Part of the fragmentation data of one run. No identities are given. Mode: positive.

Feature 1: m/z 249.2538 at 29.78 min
118.1434 28
132.0999 100
189.2007 3
231.1363 10

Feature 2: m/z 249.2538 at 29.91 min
118.1170 27
132.1291 100
189.0897 2
207.2051 2
231.1672 8

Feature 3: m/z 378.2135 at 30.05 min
95.0848 55
97.0643 80
99.0436 81
109.8710 49
123.0804 100
155.8231 49
162.9896 55
273.9896 53
312.2465 58
317.1468 77
318.2106 96
319.1994 50
335.8296 83
360.2843 87

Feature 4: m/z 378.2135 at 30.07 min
97.0609 16
113.1102 13
115.0928 12
123.0843 12
157.1134 11
195.1503 11
248.2156 13
318.1527 28
319.2236 27
320.0938 12
334.2596 11
343.2083 17
360.2287 100
361.3000 61

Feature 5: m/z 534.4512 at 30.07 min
133.0861 4
288.9092 13
300.9099 7
304.9044 10
317.9130 6
322.9152 11
347.9226 25
415.8582 21
416.8598 5
431.8538 7
433.8701 7
474.8718 100
475.8721 27
492.8831 19

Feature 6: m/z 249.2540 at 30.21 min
118.1121 28
132.1090 100
189.1022 3
207.1135 3
231.1699 10

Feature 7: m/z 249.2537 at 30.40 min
118.1277 27
132.1417 100
189.1127 2
203.1947 2
231.1148 9

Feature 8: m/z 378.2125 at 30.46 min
97.0648 70
99.0439 100
101.0598 56
111.0810 34
123.0811 41
127.8435 34
131.0702 33
152.8257 33
180.8819 39
288.8133 38
289.3567 37
317.1429 48
360.2019 38
360.2573 45

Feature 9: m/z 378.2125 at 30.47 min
99.0587 16
113.1134 15
115.1491 15
195.1741 12
248.2032 13
292.9854 12
316.1316 10
318.2026 30
319.2075 27
320.1985 17
332.2528 10
333.8181 13
360.2101 100
361.1960 62

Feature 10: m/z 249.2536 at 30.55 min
132.1181 100
203.1523 2
231.1787 10

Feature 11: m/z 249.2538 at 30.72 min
118.1162 31
132.1343 100
207.1670 2
231.1314 10

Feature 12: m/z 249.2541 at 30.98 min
118.1554 30
132.1410 100
189.1008 2
231.1768 10

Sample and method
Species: Homo sapiens
Instrument: LTQ Velos ETD
Sample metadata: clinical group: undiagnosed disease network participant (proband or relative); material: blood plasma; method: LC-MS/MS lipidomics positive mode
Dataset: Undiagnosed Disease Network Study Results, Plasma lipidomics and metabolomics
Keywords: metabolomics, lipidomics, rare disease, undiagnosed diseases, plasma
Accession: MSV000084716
